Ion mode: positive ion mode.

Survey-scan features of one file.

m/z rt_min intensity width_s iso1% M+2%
414.859 0.73 1.2e2 4 - -
410.897 0.73 1.2e2 3 - -
299.886 0.73 1.1e2 3 - -
270.935 0.73 9.7e1 4 - -
112.971 0.73 9.4e1 4 - -
542.688 0.78 6.1e2 3 - -
458.737 0.78 5.5e2 3 - -
274.861 0.78 3.5e2 3 - -
544.687 0.78 3.5e2 3 - -
526.717 0.78 3.2e2 3 - -
442.768 0.78 2.5e2 3 - -
528.713 0.78 1.8e2 2 - -
380.743 0.79 4.2e2 3 - -
632.599 0.79 3.2e2 2 - -
716.553 0.79 2.7e2 3 - -
464.698 0.79 2.6e2 2 - -
460.735 0.79 2.6e2 4 - -
382.743 0.79 1.8e2 2 - -
364.773 0.79 1.4e2 3 - -
291.838 0.79 1.3e2 3 - -
868.481 0.79 1.3e2 2 - -
190.909 0.79 1.1e2 3 - -
290.831 0.79 2.6e3 3 - -
206.875 0.79 1.6e3 3 - -
122.925 0.79 1.1e3 3 - -
292.832 0.79 8.8e2 3 - -
208.878 0.79 5.5e2 3 - -
124.925 0.79 2.2e2 3 - -
638.571 0.79 1.2e2 2 - -
294.834 0.79 1.2e2 2 - -
112.899 0.81 5.3e2 2 - -
204.866 0.82 2.6e2 2 - -
185.028 0.83 6.1e2 2 - -
171.014 0.83 2.7e2 2 - -
175.116 0.83 2.3e2 2 - -
296.053 0.83 1.8e2 3 - -
105.114 0.84 9.3e1 3 - -
258.100 0.85 2.7e2 3 - -
174.891 0.85 1.8e2 4 - -
148.056 0.85 6.3e2 3 - -
130.047 0.85 5.4e2 4 11 -
147.075 0.86 4.3e2 4 - -
104.073 0.86 2.5e2 2 - -
102.059 0.86 1.3e2 5 - -
252.965 0.86 1.1e2 4 - -
219.020 0.87 2.8e2 4 - -
215.013 0.88 3.0e2 4 - -
455.081 0.89 1.2e3 3 - -
457.082 0.89 1.7e2 3 - -
197.003 0.89 9.2e1 2 - -
138.053 0.90 4.7e2 3 - -
293.046 0.90 1.1e3 2 - -
116.070 0.91 4.8e2 3 - -
148.060 0.91 3.9e2 4 - -
489.157 0.92 2.7e2 3 - -
161.092 0.92 1.6e2 3 - -
145.052 0.92 1.1e2 5 - -
261.028 0.92 1.1e2 2 - -
783.149 0.92 9.6e1 2 - -
348.047 0.93 1.0e3 2 18 -
543.089 0.93 8.5e2 3 25 14
276.105 0.93 6.5e2 2 - -
335.044 0.93 4.6e2 3 - -
325.091 0.93 3.6e2 3 - -
127.040 0.93 2.1e2 3 - -
503.171 0.93 1.7e2 4 - -
514.092 0.93 1.5e2 3 - -
145.049 0.93 1.1e2 4 - -
136.063 0.93 9.1e1 3 - -
381.037 0.94 3.5e3 3 - -
382.053 0.94 1.1e3 5 - -
383.054 0.94 9.2e2 5 17 -
263.003 0.94 6.6e2 9 - -
365.082 0.94 5.5e2 4 22 7
723.134 0.94 4.8e2 4 29 -
484.080 0.94 1.9e2 3 - -
707.154 0.94 1.4e2 3 - -
476.132 0.94 1.3e2 3 - -
673.118 0.94 9.2e1 3 - -
643.115 0.95 1.3e2 3 - -
613.104 0.95 1.3e2 4 - -
247.034 0.95 1.1e2 9 - -
277.020 0.96 2.6e2 7 - -
460.170 0.96 2.2e2 4 - -
118.087 0.97 2.7e2 4 - -
516.971 0.97 1.6e2 8 - -
859.049 0.97 9.7e1 10 - -
242.978 0.98 7.5e2 3 10 13
623.014 0.98 1.9e2 3 - -
227.008 0.98 9.1e1 3 - -
280.935 0.99 1.9e2 3 - -
276.106 1.23 1.3e2 4 - -
277.090 1.29 9.0e1 2 - -
118.088 1.32 2.8e2 3 - -
484.082 1.33 2.3e2 2 - -
349.052 1.34 1.6e2 3 - -
364.043 1.34 1.2e2 3 - -
133.034 1.42 1.1e2 6 - -
150.058 1.44 1.7e2 6 - -
227.009 1.50 1.0e2 3 - -
462.945 1.50 9.3e1 4 - -
242.981 1.51 3.4e2 4 - -
169.010 1.51 2.9e2 5 15 -
113.027 1.51 1.3e2 3 - -
449.945 1.51 9.3e1 4 - -
143.034 1.51 9.0e1 3 - -
393.959 1.52 2.9e2 4 - -
438.949 1.52 2.4e2 4 - -
437.945 1.53 2.6e2 6 - -
129.019 1.53 2.4e2 5 - -
139.003 1.53 2.3e2 5 11 -
408.995 1.53 1.0e2 4 - -
337.070 1.56 1.9e2 6 - -
123.045 1.67 1.5e2 6 - -
165.051 1.79 4.2e2 7 14 -
123.045 1.79 3.8e2 6 - -
322.067 1.81 4.1e2 3 32 -
643.120 1.81 3.7e2 3 31 -
330.040 1.81 2.2e2 4 - -
514.088 1.81 1.1e2 3 - -
332.116 1.83 1.8e2 3 - -
229.148 1.84 9.6e1 8 - -
113.036 1.84 9.5e1 4 - -
182.073 1.88 6.8e2 5 - -
165.049 1.88 4.4e2 2 - -
613.108 1.88 3.8e2 3 29 -
136.075 1.88 2.6e2 5 - -
147.044 1.88 1.1e2 5 - -
307.063 1.89 3.3e2 3 21 -
101.027 1.89 1.6e2 5 - -
183.080 1.89 1.1e2 5 - -
484.078 1.89 9.4e1 3 - -
132.100 1.95 4.5e2 6 - -
348.049 1.95 4.2e2 5 18 -
269.096 1.98 5.5e2 4 - -
136.061 1.98 4.3e2 3 - -
132.096 2.05 6.4e2 4 - -
152.056 2.05 2.1e2 3 - -
284.085 2.05 1.1e2 2 - -
133.106 2.05 9.5e1 4 - -
346.098 2.11 1.5e2 4 - -
334.139 2.13 9.4e1 3 - -
229.147 2.17 1.4e2 3 - -
261.131 2.19 1.2e2 3 - -
167.087 2.55 2.5e2 3 - -
121.086 2.55 1.6e2 3 - -
131.050 2.55 9.6e1 3 - -
434.129 2.60 9.3e1 6 - -
384.094 2.65 2.2e2 3 - -
203.132 2.66 9.9e1 3 - -
281.135 2.66 1.4e2 5 - -
281.140 2.67 1.5e2 3 - -
220.107 2.71 6.1e2 2 - -
219.126 2.73 2.7e2 3 - -
219.045 2.77 1.3e2 5 - -
404.121 2.77 1.3e2 7 - -
203.132 2.85 2.1e2 3 - -
219.042 2.85 1.8e2 4 - -
233.142 2.85 1.6e2 3 - -
474.139 2.92 7.4e2 3 26 -
501.089 3.05 2.0e2 3 - -
231.163 3.09 1.2e2 4 - -
235.136 3.10 1.7e2 3 - -
229.149 3.11 1.2e2 9 - -
448.161 3.14 9.6e2 2 24 -
188.058 3.20 9.0e2 3 - -
205.090 3.20 5.1e2 3 16 -
593.151 3.21 1.8e2 2 - -
307.153 3.23 2.0e2 4 - -
561.200 3.26 2.9e2 3 - -
338.067 3.30 5.6e2 3 - -
359.211 3.30 1.3e2 2 - -
231.162 3.35 3.4e2 4 - -
347.113 3.55 9.9e1 3 - -
438.160 3.57 1.8e2 6 - -
581.098 3.59 4.6e3 4 47 14
693.022 3.60 1.8e2 4 33 21
1161.177 3.60 1.7e2 2 - -
580.098 3.61 1.4e2 3 - -
436.147 3.63 1.2e2 12 - -
177.052 3.64 1.2e2 4 19 -
401.137 3.70 1.4e2 3 - -
408.155 3.76 1.1e2 3 - -
595.117 3.78 2.8e2 3 28 -
582.109 3.80 4.1e3 4 33 -
1161.182 3.80 3.1e2 3 67 -
1741.263 3.80 2.6e2 2 - -
563.094 3.80 2.2e2 4 33 -
613.094 3.80 2.1e2 4 35 -
1214.084 3.80 1.1e2 4 109 73
603.085 3.80 8.9e1 6 - -
580.097 3.81 2.6e2 4 - -
579.090 3.81 1.9e2 3 - -
727.154 3.84 1.2e2 4 - -
581.098 3.85 4.3e3 4 - -
408.156 3.85 1.2e2 3 - -
406.146 3.85 1.0e2 4 - -
1161.184 3.86 1.7e2 3 - -
406.138 3.86 9.7e1 7 - -
245.176 3.86 2.7e2 4 - -
1145.194 3.87 1.6e2 2 50 -
547.100 3.88 2.6e2 3 - -
566.114 3.89 2.8e3 3 31 -
233.075 3.90 1.4e2 2 - -
611.106 3.92 5.3e3 4 - -
612.117 3.92 2.5e3 3 29 -
449.079 3.92 1.9e2 3 - -
610.101 3.92 1.4e2 3 - -
664.020 3.92 1.1e2 3 - -
665.029 3.92 1.0e2 4 - -
643.104 3.93 9.4e1 5 - -
515.101 3.94 1.2e2 3 32 -
757.154 3.97 9.3e1 3 - -
727.145 3.97 2.7e2 3 - -
422.135 3.97 1.1e2 3 - -
595.121 4.00 3.2e2 3 - -
337.030 4.01 1.4e3 5 - -
355.046 4.01 3.1e2 4 17 -
338.041 4.02 3.7e2 5 - -
652.749 4.03 1.5e2 4 33 -
653.262 4.03 1.3e2 3 - -
272.100 4.03 1.2e2 3 - -
1182.093 4.05 1.3e2 2 100 -
566.108 4.06 5.4e3 3 37 7
547.102 4.06 5.4e2 4 27 -
1693.283 4.06 4.6e2 2 102 51
1129.193 4.06 4.4e2 3 47 21
565.799 4.06 1.8e2 3 - -
567.791 4.06 1.7e2 4 - -
565.672 4.06 1.0e2 3 - -
245.176 4.07 2.6e2 4 19 -
567.306 4.07 1.8e2 4 - -
727.148 4.08 1.4e2 3 - -
956.038 4.08 1.0e2 3 97 51
340.054 4.09 6.9e2 3 - -
611.113 4.10 1.9e2 4 - -
450.080 4.12 5.3e2 3 24 -
1129.191 4.15 1.3e2 3 68 -
587.091 4.15 1.1e2 4 - -
1693.284 4.15 1.0e2 4 - -
565.088 4.16 6.3e3 2 - -
566.114 4.16 3.3e3 4 32 7
547.102 4.16 3.5e2 4 34 -
1129.210 4.16 1.3e2 6 70 -
1183.099 4.17 9.0e1 4 76 -
237.183 4.25 9.1e1 3 - -
648.023 4.28 1.8e2 3 - -
596.123 4.29 3.4e3 3 32 8
433.085 4.29 3.6e2 4 22 -
649.031 4.29 1.4e2 3 - -
1242.112 4.29 1.1e2 3 102 -
617.097 4.29 9.8e1 3 - -
338.072 4.32 1.8e2 2 - -
480.187 4.34 1.4e3 3 29 7
758.134 4.39 2.8e3 3 32 9
787.138 4.41 6.1e3 3 38 13
626.131 4.41 2.6e3 3 30 7
482.202 4.42 1.2e3 3 28 7
790.138 4.42 1.9e2 5 - -
679.039 4.42 9.9e1 3 - -
678.032 4.42 9.7e1 3 - -
819.128 4.42 9.1e1 3 - -
463.093 4.43 1.1e2 4 - -
535.103 4.45 8.1e2 3 - -
480.187 4.46 1.1e3 3 30 -
579.122 4.48 1.1e2 3 - -
482.203 4.50 8.0e2 3 26 7
683.087 4.52 1.7e3 3 32 9
653.082 4.52 1.7e2 3 - -
715.081 4.52 9.2e1 3 - -
279.160 4.53 1.3e2 4 - -
434.089 4.55 1.8e2 3 26 -
757.130 4.57 1.8e2 3 - -
581.105 4.62 1.4e2 5 - -
347.149 4.62 1.1e2 4 - -
339.054 4.63 3.1e2 3 - -
503.152 4.65 1.1e3 3 32 6
669.114 4.65 3.9e2 3 36 -
311.112 4.65 3.2e2 3 - -
341.119 4.65 2.7e2 4 - -
323.112 4.65 2.5e2 3 - -
538.189 4.65 1.6e2 3 41 -
520.156 4.65 1.3e2 3 - -
358.124 4.65 1.2e2 3 - -
543.144 4.65 9.4e1 3 - -
757.133 4.66 4.7e2 3 40 10
593.103 4.66 1.9e2 4 - -
787.140 4.68 1.7e2 3 39 21
147.043 4.68 3.2e2 3 16 -
577.113 4.71 9.0e1 5 - -
463.091 4.72 4.4e2 3 - -
449.072 4.73 1.7e3 3 28 -
448.071 4.73 8.9e1 2 - -
655.137 4.74 1.4e2 4 - -
339.057 4.74 1.3e2 4 - -
479.083 4.76 3.0e2 3 - -
321.044 4.77 1.9e2 3 - -
801.163 4.77 1.3e2 3 49 -
147.045 4.84 1.4e2 2 - -
801.145 4.85 9.4e3 3 35 12
742.140 4.85 2.8e3 3 29 9
493.097 4.86 6.9e2 3 29 -
772.147 4.87 5.8e3 4 32 8
331.061 4.87 6.7e2 3 22 -
825.051 4.88 1.3e2 3 - -
385.106 4.90 2.2e2 3 - -
655.133 4.91 6.8e2 3 30 -
347.058 4.91 2.0e2 3 20 -
509.091 4.91 1.1e2 2 - -
207.059 4.94 2.2e2 4 - -
225.070 4.94 1.2e2 3 - -
515.116 4.95 4.9e2 3 31 -
579.126 4.96 4.9e2 3 30 17
595.125 5.01 1.5e2 11 31 -
639.139 5.03 4.0e3 3 34 10
655.138 5.05 1.0e2 4 39 -
609.132 5.06 9.9e2 3 30 9
577.109 5.09 1.3e3 3 32 11
158.961 5.09 9.8e1 72 - -
625.125 5.12 5.5e2 3 - -
741.139 5.12 1.0e3 3 40 13
317.017 5.12 1.9e2 5 19 -
595.115 5.13 1.9e2 2 - -
569.142 5.13 1.3e2 4 40 -
787.139 5.14 2.1e2 2 32 11
801.155 5.15 2.0e2 4 49 -
771.146 5.17 7.2e2 4 39 13
799.098 5.17 8.9e1 4 - -
433.085 5.20 3.8e2 3 - -
353.065 5.23 5.6e2 3 20 -
859.114 5.25 1.3e3 4 43 14
985.169 5.29 3.3e3 3 50 17
494.088 5.29 2.8e3 4 - -
495.104 5.29 9.1e2 4 - -
492.095 5.29 1.9e2 4 - -
331.065 5.29 1.6e2 4 - -
496.100 5.29 1.6e2 4 38 -
1038.072 5.29 1.3e2 4 92 35
495.584 5.29 9.0e1 4 - -
757.137 5.30 1.1e2 2 - -
955.158 5.31 2.9e2 3 - -
829.108 5.32 1.5e2 6 41 21
463.087 5.33 1.5e3 3 29 8
214.171 5.33 2.8e2 4 - -
845.134 5.34 2.4e2 3 45 -
659.144 5.47 1.2e2 3 33 -
831.160 5.50 7.5e2 3 43 16
331.063 5.50 1.0e2 5 - -
493.098 5.51 8.6e2 4 29 -
771.150 5.51 2.1e2 3 - -
745.144 5.51 1.1e2 4 - -
689.149 5.53 1.3e3 3 36 10
719.157 5.53 1.3e3 4 35 11
515.116 5.53 3.8e2 3 - -
754.194 5.53 1.6e2 3 37 -
801.155 5.56 3.1e2 3 45 15
595.246 5.58 9.8e1 2 - -
659.141 5.63 2.1e2 3 35 -
719.159 5.64 2.9e2 4 35 -
801.152 5.67 6.7e2 3 44 -
567.126 5.69 2.4e2 3 - -
741.139 5.71 1.3e2 3 - -
689.149 5.72 1.5e3 3 39 12
579.089 5.72 1.5e2 3 29 -
771.144 5.74 2.3e2 5 - -
772.158 5.74 1.0e2 5 - -
331.064 5.77 1.2e2 2 - -
411.011 5.78 6.8e2 3 - -
579.090 5.80 2.3e2 3 - -
557.124 5.83 6.8e2 3 33 -
329.964 5.89 1.1e2 3 - -
1461.444 5.94 6.8e2 3 - -
211.129 6.00 1.0e2 4 - -
699.137 6.05 4.7e2 4 37 -
775.142 6.06 1.6e2 3 - -
671.148 6.11 1.1e2 3 - -
629.089 6.12 1.0e2 2 - -
689.153 6.14 4.5e2 6 36 -
557.123 6.23 2.2e2 4 34 -
287.042 6.28 1.5e2 3 - -
689.149 6.29 2.8e2 3 44 -
399.176 6.32 1.8e2 3 - -
430.101 6.32 1.8e2 3 - -
179.138 6.32 1.3e2 3 - -
669.127 6.35 1.2e2 3 - -
158.961 6.36 1.1e2 70 - -
761.165 6.40 3.3e3 3 37 11
557.121 6.40 1.4e3 3 32 8
796.196 6.40 7.0e2 3 39 12
873.104 6.40 1.8e2 4 - -
824.220 6.40 1.4e2 4 - -
1580.290 6.40 1.3e2 3 - -
778.163 6.40 9.3e1 3 - -
801.149 6.41 4.0e2 3 43 24
419.073 6.46 1.4e2 4 - -
158.961 6.91 1.4e2 42 - -
557.126 7.00 9.7e1 3 - -
497.106 7.03 1.3e2 4 - -
714.009 7.07 1.5e2 3 49 -
332.067 7.08 4.5e2 4 - -
